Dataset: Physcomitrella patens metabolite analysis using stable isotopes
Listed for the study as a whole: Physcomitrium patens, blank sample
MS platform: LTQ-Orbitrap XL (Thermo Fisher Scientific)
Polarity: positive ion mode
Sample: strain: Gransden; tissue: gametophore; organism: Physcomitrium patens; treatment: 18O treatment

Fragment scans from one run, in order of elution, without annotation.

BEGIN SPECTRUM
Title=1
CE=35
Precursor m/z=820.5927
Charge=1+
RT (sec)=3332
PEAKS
643.098 100,
467.470 63,
773.362 35,
711.846 34,
339.334 33,
517.270 32,
495.472 31,
777.742 27,
804.634 26,
473.405 25
END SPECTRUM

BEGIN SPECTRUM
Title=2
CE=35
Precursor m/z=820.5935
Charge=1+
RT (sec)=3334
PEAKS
641.473 100,
337.280 43,
623.543 15,
785.231 8,
361.331 5
END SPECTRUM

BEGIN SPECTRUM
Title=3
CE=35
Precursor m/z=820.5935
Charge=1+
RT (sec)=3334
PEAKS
642.319 100,
641.418 44,
338.173 30,
337.301 28,
786.139 25,
535.060 18,
624.771 18,
531.312 15,
739.382 14,
565.730 13
END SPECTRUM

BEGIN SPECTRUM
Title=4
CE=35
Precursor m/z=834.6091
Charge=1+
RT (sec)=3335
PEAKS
337.329 100,
641.423 97,
623.393 25,
287.271 18,
549.404 11,
269.317 10,
361.243 8,
339.323 5,
531.500 4,
642.027 4
END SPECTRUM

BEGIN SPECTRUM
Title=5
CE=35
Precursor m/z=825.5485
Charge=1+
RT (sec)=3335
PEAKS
521.296 100,
545.275 64,
522.280 5
END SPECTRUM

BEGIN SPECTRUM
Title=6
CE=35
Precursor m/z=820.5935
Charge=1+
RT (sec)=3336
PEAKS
643.314 100,
805.084 48,
644.009 44,
631.464 42,
642.515 37,
641.550 30,
731.197 29,
587.542 28,
337.414 26,
437.435 25
END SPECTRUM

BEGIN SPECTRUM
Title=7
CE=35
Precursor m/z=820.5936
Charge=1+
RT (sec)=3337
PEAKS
641.386 100,
337.270 38,
623.543 15,
785.221 8
END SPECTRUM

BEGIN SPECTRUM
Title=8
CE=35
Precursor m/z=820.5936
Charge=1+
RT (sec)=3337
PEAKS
624.100 100,
642.614 87,
641.787 53,
803.605 45,
802.333 24,
789.636 24,
517.497 22,
757.500 22,
506.497 18,
753.232 17
END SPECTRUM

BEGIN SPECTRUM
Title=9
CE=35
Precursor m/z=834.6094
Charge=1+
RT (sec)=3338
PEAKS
337.274 100,
641.450 88,
623.388 47,
361.263 14,
339.404 12,
269.294 7,
785.523 7,
359.214 6
END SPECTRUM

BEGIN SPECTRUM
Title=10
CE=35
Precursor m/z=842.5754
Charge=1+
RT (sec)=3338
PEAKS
807.377 100,
823.670 42,
573.836 41,
585.891 37,
663.499 36,
792.625 35,
740.901 30,
778.548 29,
585.154 28,
752.633 25
END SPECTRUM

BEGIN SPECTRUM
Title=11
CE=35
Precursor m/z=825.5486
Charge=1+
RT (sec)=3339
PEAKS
545.271 100,
521.298 99,
546.374 5
END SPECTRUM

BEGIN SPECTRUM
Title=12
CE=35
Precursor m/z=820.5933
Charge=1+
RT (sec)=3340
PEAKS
641.382 100,
337.246 42,
623.432 16,
785.410 9,
361.289 5
END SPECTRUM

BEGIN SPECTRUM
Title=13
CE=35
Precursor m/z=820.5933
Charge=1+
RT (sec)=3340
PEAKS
642.503 100,
803.677 48,
517.201 34,
337.388 28,
631.790 25,
785.987 23,
299.336 20,
802.673 19,
779.066 18,
775.443 17
END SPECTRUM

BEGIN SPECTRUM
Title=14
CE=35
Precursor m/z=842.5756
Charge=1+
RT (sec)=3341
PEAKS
663.727 100,
391.362 64,
361.385 64,
561.304 61,
797.548 58,
755.993 56,
743.351 54,
792.518 49,
774.327 47,
341.322 44
END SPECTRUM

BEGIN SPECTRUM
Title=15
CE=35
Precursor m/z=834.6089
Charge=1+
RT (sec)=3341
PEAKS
641.546 100,
337.187 91,
623.514 36,
361.183 16,
287.270 15,
269.309 11,
549.376 9,
785.204 6,
359.230 6,
531.526 6
END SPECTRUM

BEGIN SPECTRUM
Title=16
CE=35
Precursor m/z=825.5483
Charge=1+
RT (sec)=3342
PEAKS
545.280 100,
521.365 95
END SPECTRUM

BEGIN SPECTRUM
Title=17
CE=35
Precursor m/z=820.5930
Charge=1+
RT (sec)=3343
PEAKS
641.409 100,
337.345 38,
623.464 18,
785.179 10,
361.317 5,
287.326 4
END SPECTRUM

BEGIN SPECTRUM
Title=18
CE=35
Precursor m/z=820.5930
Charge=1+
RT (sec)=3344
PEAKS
642.438 100,
337.292 78,
641.712 64,
517.748 57,
333.024 39,
293.326 35,
623.612 35,
563.508 34,
786.389 31,
693.708 29
END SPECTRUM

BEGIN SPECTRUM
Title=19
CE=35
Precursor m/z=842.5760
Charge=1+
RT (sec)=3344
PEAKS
663.577 100,
773.430 58,
562.349 43,
798.685 43,
811.366 41,
782.650 38,
757.243 38,
774.283 34,
558.364 32,
807.499 31
END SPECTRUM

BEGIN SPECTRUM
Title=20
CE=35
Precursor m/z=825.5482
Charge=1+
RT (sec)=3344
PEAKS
545.342 100,
521.330 92,
522.343 4
END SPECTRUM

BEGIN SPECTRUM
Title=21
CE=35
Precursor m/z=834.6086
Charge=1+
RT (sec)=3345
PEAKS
641.482 100,
337.340 57,
287.238 16,
623.460 16,
361.319 14,
269.253 12,
549.653 11,
339.327 9,
475.377 6,
767.452 6
END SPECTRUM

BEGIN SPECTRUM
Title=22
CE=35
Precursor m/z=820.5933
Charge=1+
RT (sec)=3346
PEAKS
641.406 100,
337.286 37,
623.511 18,
785.309 9,
361.380 5,
287.295 4
END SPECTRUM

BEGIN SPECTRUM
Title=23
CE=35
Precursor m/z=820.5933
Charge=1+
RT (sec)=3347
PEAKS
641.642 100,
642.498 94,
786.101 73,
337.341 64,
490.723 38,
629.647 30,
543.411 28,
567.558 27,
751.135 27,
541.245 26
END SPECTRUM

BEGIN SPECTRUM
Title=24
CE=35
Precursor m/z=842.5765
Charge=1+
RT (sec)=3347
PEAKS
663.403 100,
807.082 65,
823.251 36,
419.224 36,
643.419 34,
774.297 33,
726.238 32,
823.901 32,
387.407 30,
712.470 28
END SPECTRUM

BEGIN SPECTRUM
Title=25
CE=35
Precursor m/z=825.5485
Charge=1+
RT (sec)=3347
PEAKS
545.292 100,
521.367 81
END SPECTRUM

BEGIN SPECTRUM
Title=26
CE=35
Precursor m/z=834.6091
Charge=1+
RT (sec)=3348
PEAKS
337.195 100,
641.387 98,
623.466 27,
287.211 21,
361.237 13,
269.300 10,
549.487 10,
533.383 5,
728.422 5,
469.291 5
END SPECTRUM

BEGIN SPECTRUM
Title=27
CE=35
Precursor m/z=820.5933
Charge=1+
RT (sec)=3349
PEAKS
641.352 100,
337.212 38,
623.406 19,
785.438 11,
361.302 5
END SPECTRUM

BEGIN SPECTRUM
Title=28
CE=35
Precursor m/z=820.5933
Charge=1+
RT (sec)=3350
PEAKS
642.434 100,
543.360 40,
281.046 32,
771.420 29,
411.674 27,
773.320 27,
337.174 27,
803.609 22,
743.229 19,
641.241 18
END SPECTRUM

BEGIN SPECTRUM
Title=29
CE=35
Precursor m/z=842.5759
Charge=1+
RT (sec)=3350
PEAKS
466.808 100,
361.150 62,
807.618 59,
644.221 57,
502.502 52,
309.672 46,
620.388 46,
531.628 44,
773.524 42,
739.575 42
END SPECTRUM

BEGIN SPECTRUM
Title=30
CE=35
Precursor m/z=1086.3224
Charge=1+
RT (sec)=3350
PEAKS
370.893 100,
430.035 85,
429.073 80,
355.103 77,
356.112 63,
342.200 63,
445.898 48,
341.075 38,
325.118 35,
444.091 34
END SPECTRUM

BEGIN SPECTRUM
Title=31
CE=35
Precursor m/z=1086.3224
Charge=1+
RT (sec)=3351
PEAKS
341.064 100,
429.008 70,
355.057 68,
503.114 35,
1036.485 32,
325.095 26,
414.935 23,
646.936 23,
1067.702 20,
1035.237 19
END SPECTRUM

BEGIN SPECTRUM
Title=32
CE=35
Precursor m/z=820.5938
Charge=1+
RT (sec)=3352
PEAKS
641.429 100,
337.339 31,
623.566 15,
785.419 8,
361.178 4
END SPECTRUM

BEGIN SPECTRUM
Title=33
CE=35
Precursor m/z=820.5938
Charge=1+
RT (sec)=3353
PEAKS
642.276 100,
624.443 48,
517.167 35,
803.730 31,
565.389 30,
540.504 29,
610.044 27,
676.204 20,
706.342 19,
727.389 19
END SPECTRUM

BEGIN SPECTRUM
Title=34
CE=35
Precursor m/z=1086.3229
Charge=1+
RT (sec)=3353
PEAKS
428.916 100,
355.206 56,
1037.813 48,
340.981 44,
356.086 41,
370.868 29,
1036.619 25,
876.363 19,
796.583 17,
502.416 16
END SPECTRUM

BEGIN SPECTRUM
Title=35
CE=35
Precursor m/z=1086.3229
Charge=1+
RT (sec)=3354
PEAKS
429.100 100,
1038.732 97,
341.142 79,
355.438 55,
430.098 40,
431.145 39,
1037.915 34,
356.105 27,
1034.289 21,
327.133 20
END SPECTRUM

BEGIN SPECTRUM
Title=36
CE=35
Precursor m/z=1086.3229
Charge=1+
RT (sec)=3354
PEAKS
370.887 100,
428.978 63,
355.090 40,
325.054 28,
341.187 24,
980.650 17,
826.067 15,
876.665 13,
1035.909 13,
503.233 11
END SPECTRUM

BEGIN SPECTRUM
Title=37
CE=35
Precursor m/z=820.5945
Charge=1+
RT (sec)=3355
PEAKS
641.434 100,
337.247 38,
623.671 13,
785.255 8,
361.341 5,
287.317 5,
803.012 5
END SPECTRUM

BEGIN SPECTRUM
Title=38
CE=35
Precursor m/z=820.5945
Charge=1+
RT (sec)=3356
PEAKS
642.631 100,
771.368 83,
803.715 65,
517.051 63,
518.355 54,
275.275 52,
649.392 45,
641.409 38,
500.498 35,
629.137 31
END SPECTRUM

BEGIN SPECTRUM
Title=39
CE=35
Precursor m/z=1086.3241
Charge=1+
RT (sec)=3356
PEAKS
355.188 100,
371.156 68,
341.097 43,
1037.367 36,
444.821 36,
428.997 35,
1036.329 30,
445.960 24,
325.154 24,
503.964 18
END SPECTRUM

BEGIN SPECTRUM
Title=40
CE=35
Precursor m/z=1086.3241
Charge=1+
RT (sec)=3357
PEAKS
1038.444 100,
355.121 87,
325.005 86,
326.231 84,
356.224 58,
341.037 55,
371.066 52,
444.740 43,
446.735 38,
430.734 38
END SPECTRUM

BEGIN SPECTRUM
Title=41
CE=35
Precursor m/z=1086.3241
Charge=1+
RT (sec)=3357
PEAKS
502.945 100,
1036.425 54,
371.068 54,
445.132 47,
414.974 44,
355.143 44,
428.980 37,
1011.547 37,
341.185 35,
1057.882 31
END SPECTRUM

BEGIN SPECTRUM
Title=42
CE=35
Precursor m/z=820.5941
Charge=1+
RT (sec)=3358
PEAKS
641.355 100,
337.336 32,
623.471 15,
785.388 11,
361.259 5
END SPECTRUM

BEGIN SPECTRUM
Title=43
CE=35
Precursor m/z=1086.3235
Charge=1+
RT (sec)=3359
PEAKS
355.129 100,
1037.408 41,
355.917 32,
1036.693 30,
444.740 27,
1068.781 23,
428.867 22,
445.904 16,
534.194 15,
358.736 14
END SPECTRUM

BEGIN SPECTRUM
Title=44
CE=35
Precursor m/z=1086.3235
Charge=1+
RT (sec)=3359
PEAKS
355.059 100,
428.940 50,
1036.055 34,
503.062 29,
1025.490 23,
445.096 23,
371.099 22,
1036.734 22,
340.920 17,
774.476 16
END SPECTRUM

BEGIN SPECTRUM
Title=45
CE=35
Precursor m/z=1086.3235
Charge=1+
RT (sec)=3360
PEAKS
428.932 100,
370.803 61,
1013.425 46,
445.503 43,
430.967 40,
1038.152 40,
325.120 28,
325.958 27,
447.084 17,
502.813 15
END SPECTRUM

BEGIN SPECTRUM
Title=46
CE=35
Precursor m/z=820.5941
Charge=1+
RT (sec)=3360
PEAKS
642.448 100,
623.750 68,
753.757 59,
603.061 52,
803.338 49,
517.544 44,
525.220 36,
684.949 34,
559.288 30,
754.660 30
END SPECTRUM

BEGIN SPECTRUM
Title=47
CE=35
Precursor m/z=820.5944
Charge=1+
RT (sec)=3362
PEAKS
641.424 100,
337.350 29,
623.433 17,
785.300 9,
802.998 6
END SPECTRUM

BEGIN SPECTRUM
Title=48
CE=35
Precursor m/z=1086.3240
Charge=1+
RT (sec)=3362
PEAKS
355.132 100,
1037.677 55,
444.844 47,
428.899 38,
341.082 34,
445.894 30,
519.870 22,
355.904 21,
985.565 20,
325.115 19
END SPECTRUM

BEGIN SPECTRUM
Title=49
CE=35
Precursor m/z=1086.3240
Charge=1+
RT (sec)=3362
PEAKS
1038.569 100,
356.094 86,
429.044 74,
354.997 71,
446.348 69,
430.344 44,
1037.733 39,
504.043 33,
371.178 31,
341.115 31
END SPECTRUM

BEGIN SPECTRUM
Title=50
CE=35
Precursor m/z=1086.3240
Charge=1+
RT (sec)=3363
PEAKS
429.144 100,
916.757 74,
355.330 65,
341.134 59,
401.111 57,
502.825 49,
980.234 47,
325.093 35,
370.905 34,
1037.025 33
END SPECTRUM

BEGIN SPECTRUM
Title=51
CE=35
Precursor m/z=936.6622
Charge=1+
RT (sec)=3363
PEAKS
657.362 100,
683.326 26,
875.637 7,
495.307 7,
729.721 6,
626.726 6,
739.380 6,
775.091 6,
679.580 6,
902.066 5
END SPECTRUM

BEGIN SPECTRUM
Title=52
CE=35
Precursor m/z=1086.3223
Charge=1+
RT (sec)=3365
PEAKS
428.964 100,
355.007 95,
502.853 59,
444.923 56,
370.938 51,
341.065 46,
325.068 33,
371.985 25,
430.057 21,
1036.438 20
END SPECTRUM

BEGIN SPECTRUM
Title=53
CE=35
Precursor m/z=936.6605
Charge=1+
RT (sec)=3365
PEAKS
657.453 100,
683.395 65,
917.317 14,
651.593 13,
549.366 8,
577.636 7,
910.158 7,
775.395 5,
886.525 5,
776.050 5
END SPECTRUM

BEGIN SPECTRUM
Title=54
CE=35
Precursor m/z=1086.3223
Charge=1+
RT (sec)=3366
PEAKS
428.889 100,
355.113 77,
1036.625 58,
1035.940 56,
341.115 29,
325.110 27,
444.881 27,
502.968 26,
1057.641 24,
1069.282 19
END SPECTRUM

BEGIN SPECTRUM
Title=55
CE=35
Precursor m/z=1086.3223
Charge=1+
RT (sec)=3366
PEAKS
355.052 100,
428.839 48,
445.198 45,
1038.065 41,
356.973 24,
504.123 23,
1037.352 20,
325.124 20,
445.885 18,
340.874 18
END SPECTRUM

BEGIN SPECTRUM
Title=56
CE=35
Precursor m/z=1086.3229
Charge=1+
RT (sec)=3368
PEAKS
354.990 100,
429.044 76,
341.021 49,
502.718 36,
444.791 34,
430.116 30,
371.127 22,
356.116 21,
325.055 13,
445.892 11
END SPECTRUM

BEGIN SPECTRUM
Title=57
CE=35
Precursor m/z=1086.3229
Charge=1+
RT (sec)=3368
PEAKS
428.988 100,
1036.487 98,
355.006 64,
502.717 46,
444.758 38,
341.171 19,
370.884 18,
326.984 17,
325.104 16,
587.620 11
END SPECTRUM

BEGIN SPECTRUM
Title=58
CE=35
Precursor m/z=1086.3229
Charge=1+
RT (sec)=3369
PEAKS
355.078 100,
356.156 47,
429.172 38,
430.024 37,
1037.337 29,
371.128 27,
370.350 22,
417.116 22,
341.157 20,
445.187 17
END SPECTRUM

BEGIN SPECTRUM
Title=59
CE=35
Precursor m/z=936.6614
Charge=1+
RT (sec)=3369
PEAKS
657.399 100,
683.384 66,
775.886 18,
892.242 15,
769.982 15,
680.553 11,
834.590 11,
767.852 10,
737.688 8,
918.370 8
END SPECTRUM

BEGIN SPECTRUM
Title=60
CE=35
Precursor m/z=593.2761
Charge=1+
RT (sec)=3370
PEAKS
533.313 100,
534.319 24
END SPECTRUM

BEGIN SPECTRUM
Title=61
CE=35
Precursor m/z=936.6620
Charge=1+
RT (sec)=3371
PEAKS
313.366 100,
339.378 66,
657.336 58,
577.554 57,
594.700 35,
595.359 34,
683.367 26,
593.375 20,
576.408 12,
337.211 12
END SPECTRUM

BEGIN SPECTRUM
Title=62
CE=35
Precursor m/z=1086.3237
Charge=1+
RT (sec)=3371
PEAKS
325.189 100,
430.126 100,
342.147 82,
416.311 82,
502.516 72,
355.202 71,
372.025 64,
370.901 60,
429.036 56,
1037.629 48
END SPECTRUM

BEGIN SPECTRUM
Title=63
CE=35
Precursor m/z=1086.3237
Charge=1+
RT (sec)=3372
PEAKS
1036.400 100,
355.148 99,
429.071 47,
371.035 45,
444.884 42,
341.037 35,
1068.829 24,
502.965 19,
325.116 18,
551.717 11
END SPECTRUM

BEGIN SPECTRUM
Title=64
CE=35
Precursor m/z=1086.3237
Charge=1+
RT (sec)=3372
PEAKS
791.206 100,
325.965 66,
355.103 66,
429.960 60,
444.886 57,
927.746 54,
446.877 47,
430.930 46,
445.846 42,
1037.659 42
END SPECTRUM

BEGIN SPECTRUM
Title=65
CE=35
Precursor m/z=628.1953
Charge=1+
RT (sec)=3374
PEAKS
370.895 100,
444.867 44,
592.525 38,
355.044 37,
223.070 37,
207.139 21,
267.010 7,
191.102 7,
610.298 6,
373.243 6
END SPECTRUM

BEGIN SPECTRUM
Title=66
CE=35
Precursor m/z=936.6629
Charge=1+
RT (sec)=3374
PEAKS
657.434 100,
683.391 80,
641.365 31,
919.135 19,
577.027 15,
679.291 14,
917.860 14,
875.168 11,
655.774 10,
682.076 9
END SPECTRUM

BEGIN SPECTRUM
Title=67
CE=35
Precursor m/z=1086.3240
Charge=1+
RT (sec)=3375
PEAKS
370.917 100,
355.149 81,
1037.409 59,
342.149 53,
428.948 46,
341.174 28,
355.924 28,
503.877 27,
502.919 23,
324.983 20
END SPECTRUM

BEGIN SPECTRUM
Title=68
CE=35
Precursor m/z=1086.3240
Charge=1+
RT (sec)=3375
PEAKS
1037.633 100,
355.173 79,
371.986 63,
356.229 57,
431.031 56,
446.859 46,
430.118 44,
341.126 36,
325.236 36,
1013.843 34
END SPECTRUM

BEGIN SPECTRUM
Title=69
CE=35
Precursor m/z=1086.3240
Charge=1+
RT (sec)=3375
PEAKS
355.181 100,
428.884 93,
341.059 86,
1036.160 66,
370.931 36,
324.978 33,
1067.557 33,
503.033 25,
875.443 19,
1037.132 18
END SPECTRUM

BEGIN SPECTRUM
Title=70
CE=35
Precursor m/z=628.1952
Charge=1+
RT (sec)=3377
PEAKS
370.860 100,
444.824 40,
355.103 29,
223.076 29,
592.653 27,
207.029 17,
610.406 6,
609.346 5,
267.037 4,
592.009 4
END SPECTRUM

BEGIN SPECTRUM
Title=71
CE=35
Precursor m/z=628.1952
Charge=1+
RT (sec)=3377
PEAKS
372.115 100,
373.354 85,
611.287 77,
317.284 70,
356.131 63,
610.367 61,
370.952 53,
223.060 52,
445.743 46,
593.778 32
END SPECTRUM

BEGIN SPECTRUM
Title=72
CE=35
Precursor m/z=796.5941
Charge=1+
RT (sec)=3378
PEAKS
493.329 100,
617.289 79,
545.235 66,
778.265 48,
763.895 41,
711.507 30,
747.724 29,
672.479 28,
519.297 26,
580.538 25
END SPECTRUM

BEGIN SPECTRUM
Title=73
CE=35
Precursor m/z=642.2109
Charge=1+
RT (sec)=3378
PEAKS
370.943 100,
355.101 65,
444.900 42,
223.035 19,
207.119 14,
267.007 13,
592.535 12,
428.953 12,
281.149 5,
296.917 5
END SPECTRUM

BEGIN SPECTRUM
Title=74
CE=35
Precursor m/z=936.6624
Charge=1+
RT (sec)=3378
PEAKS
657.519 100,
683.417 86,
679.473 26,
818.658 11,
906.826 10,
519.308 9,
917.919 9,
436.478 9,
655.473 8,
753.619 8
END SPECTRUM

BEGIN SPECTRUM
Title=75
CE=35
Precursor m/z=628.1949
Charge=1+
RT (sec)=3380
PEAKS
370.909 100,
444.813 37,
223.031 34,
355.138 33,
592.576 32,
207.107 18,
610.159 7,
191.073 5,
267.057 4
END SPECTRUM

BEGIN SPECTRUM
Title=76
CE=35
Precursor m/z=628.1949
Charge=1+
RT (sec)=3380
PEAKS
593.632 100,
371.933 92,
370.773 58,
317.338 40,
610.358 39,
355.161 38,
445.806 38,
356.090 36,
373.264 35,
224.048 33
END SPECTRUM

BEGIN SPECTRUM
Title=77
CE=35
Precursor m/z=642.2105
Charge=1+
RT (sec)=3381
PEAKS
370.849 100,
355.065 67,
444.873 42,
429.075 17,
592.600 15,
266.988 14,
223.053 13,
281.127 10,
207.131 10,
296.958 8
END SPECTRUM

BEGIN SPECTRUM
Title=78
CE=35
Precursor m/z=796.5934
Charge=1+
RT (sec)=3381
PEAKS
493.371 100,
545.322 80,
779.503 21,
617.135 15,
617.898 13,
595.229 13,
778.058 11,
353.223 10,
776.420 10,
494.502 10
END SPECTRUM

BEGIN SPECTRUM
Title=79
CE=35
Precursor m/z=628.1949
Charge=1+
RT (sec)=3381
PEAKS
371.130 100,
373.145 81,
594.709 66,
317.303 62,
612.091 60,
357.203 48,
610.944 44,
224.150 43,
447.106 33,
206.986 32
END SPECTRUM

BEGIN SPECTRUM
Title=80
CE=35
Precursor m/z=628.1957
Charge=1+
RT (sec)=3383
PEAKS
370.893 100,
592.609 35,
445.001 34,
223.150 33,
355.007 31,
207.081 17,
266.972 7,
444.384 6,
429.010 5,
190.995 5
END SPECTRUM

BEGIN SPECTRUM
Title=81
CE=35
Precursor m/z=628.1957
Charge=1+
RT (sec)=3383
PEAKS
610.989 100,
370.974 86,
593.451 73,
223.119 52,
356.208 52,
317.312 47,
372.012 45,
373.405 37,
610.325 36,
224.152 28
END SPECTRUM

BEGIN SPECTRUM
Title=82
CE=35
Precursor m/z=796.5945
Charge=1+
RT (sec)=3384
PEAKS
545.559 100,
493.353 88,
585.158 33,
617.326 27,
603.410 25,
544.939 24,
611.140 10,
627.376 9,
551.349 8,
293.216 8
END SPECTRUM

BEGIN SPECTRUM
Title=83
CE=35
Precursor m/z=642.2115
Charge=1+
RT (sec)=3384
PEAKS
370.978 100,
355.152 53,
444.950 46,
223.124 21,
429.031 14,
267.033 13,
592.592 11,
207.123 11,
281.057 9,
370.216 6
END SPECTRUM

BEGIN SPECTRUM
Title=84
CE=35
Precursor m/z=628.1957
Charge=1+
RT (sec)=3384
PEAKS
594.757 100,
372.872 73,
317.278 61,
611.583 56,
612.406 43,
371.038 42,
355.028 40,
357.011 36,
371.988 27,
223.234 19
END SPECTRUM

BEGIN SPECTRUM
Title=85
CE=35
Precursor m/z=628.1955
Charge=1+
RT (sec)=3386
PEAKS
370.958 100,
444.863 36,
592.597 32,
223.038 30,
355.082 30,
207.064 17,
191.090 5,
610.233 5,
609.243 5,
267.114 4
END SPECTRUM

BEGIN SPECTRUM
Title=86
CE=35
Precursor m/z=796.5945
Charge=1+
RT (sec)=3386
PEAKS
545.292 100,
493.388 62,
313.348 28,
617.490 23,
742.778 15,
761.018 11,
331.238 9,
765.257 9,
521.961 8,
511.454 7
END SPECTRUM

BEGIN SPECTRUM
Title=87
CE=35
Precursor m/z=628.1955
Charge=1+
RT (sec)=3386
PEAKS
317.249 100,
370.888 85,
371.965 63,
610.166 62,
611.016 61,
356.164 61,
593.487 61,
355.080 55,
611.750 55,
446.006 37
END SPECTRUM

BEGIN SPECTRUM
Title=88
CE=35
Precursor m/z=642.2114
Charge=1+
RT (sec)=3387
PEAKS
371.069 100,
354.945 72,
444.957 42,
223.023 19,
267.134 19,
370.447 18,
207.040 14,
428.828 12,
281.137 9,
592.327 7
END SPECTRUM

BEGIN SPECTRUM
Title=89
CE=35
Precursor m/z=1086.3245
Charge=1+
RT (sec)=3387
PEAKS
354.978 100,
340.926 48,
429.011 47,
370.984 42,
356.010 40,
430.183 36,
503.787 35,
325.056 33,
444.807 31,
341.813 21
END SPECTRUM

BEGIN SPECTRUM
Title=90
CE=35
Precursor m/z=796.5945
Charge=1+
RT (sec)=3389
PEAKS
617.391 100,
313.270 99,
545.364 44,
616.679 34,
493.330 30,
615.415 23,
287.180 21,
361.322 19,
599.581 18,
761.353 9
END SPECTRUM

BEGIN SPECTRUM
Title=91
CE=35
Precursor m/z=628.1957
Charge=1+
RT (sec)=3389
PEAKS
370.937 100,
355.172 47,
592.441 40,
223.080 39,
610.409 33,
444.794 26,
609.366 21,
207.192 17,
415.303 16,
596.147 13
END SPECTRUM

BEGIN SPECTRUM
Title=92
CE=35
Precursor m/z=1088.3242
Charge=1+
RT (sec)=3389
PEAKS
355.102 100,
1038.674 80,
428.914 67,
1037.763 53,
429.887 47,
444.816 28,
502.854 22,
447.203 20,
327.222 20,
372.954 20
END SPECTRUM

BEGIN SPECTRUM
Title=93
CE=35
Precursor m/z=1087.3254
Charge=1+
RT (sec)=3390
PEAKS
355.148 100,
1036.759 75,
341.045 67,
356.044 63,
327.116 40,
1037.689 35,
430.005 32,
445.085 32,
428.894 25,
1026.963 23
END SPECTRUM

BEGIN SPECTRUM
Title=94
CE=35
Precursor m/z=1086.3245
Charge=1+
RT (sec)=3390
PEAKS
355.066 100,
429.025 91,
370.861 80,
325.085 67,
1036.361 63,
341.261 52,
444.887 41,
874.427 37,
503.005 33,
741.887 30
END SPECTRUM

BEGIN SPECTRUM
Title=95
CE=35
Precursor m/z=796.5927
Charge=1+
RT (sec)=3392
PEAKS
617.336 100,
313.338 89,
545.357 53,
493.379 27,
615.430 27,
361.327 19,
616.590 18,
287.307 17,
599.581 15,
761.289 12
END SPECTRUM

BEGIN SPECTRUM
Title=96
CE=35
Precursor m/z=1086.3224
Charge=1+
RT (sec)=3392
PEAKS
1037.281 100,
428.976 97,
355.049 90,
341.008 45,
430.036 35,
371.000 28,
445.163 23,
502.846 23,
519.702 22,
356.391 21
END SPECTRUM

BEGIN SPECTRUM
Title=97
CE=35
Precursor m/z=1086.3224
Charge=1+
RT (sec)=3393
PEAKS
1038.455 100,
354.998 73,
357.090 54,
341.003 52,
430.077 52,
776.709 38,
518.867 38,
428.864 34,
370.883 33,
1069.416 32
END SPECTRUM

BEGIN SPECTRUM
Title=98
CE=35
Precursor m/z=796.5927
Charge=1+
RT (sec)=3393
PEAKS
545.318 100,
493.320 49,
546.451 7,
779.740 4
END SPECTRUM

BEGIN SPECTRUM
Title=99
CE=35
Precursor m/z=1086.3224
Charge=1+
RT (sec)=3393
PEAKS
355.077 100,
341.180 46,
429.066 45,
444.457 37,
1035.535 33,
502.823 27,
327.022 26,
1065.135 25,
370.924 25,
875.893 22
END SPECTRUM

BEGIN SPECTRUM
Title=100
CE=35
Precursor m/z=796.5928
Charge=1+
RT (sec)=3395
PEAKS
617.325 100,
313.301 86,
545.300 50,
599.358 26,
493.251 25,
615.381 19,
287.228 16,
616.514 14,
761.213 13,
546.361 13
END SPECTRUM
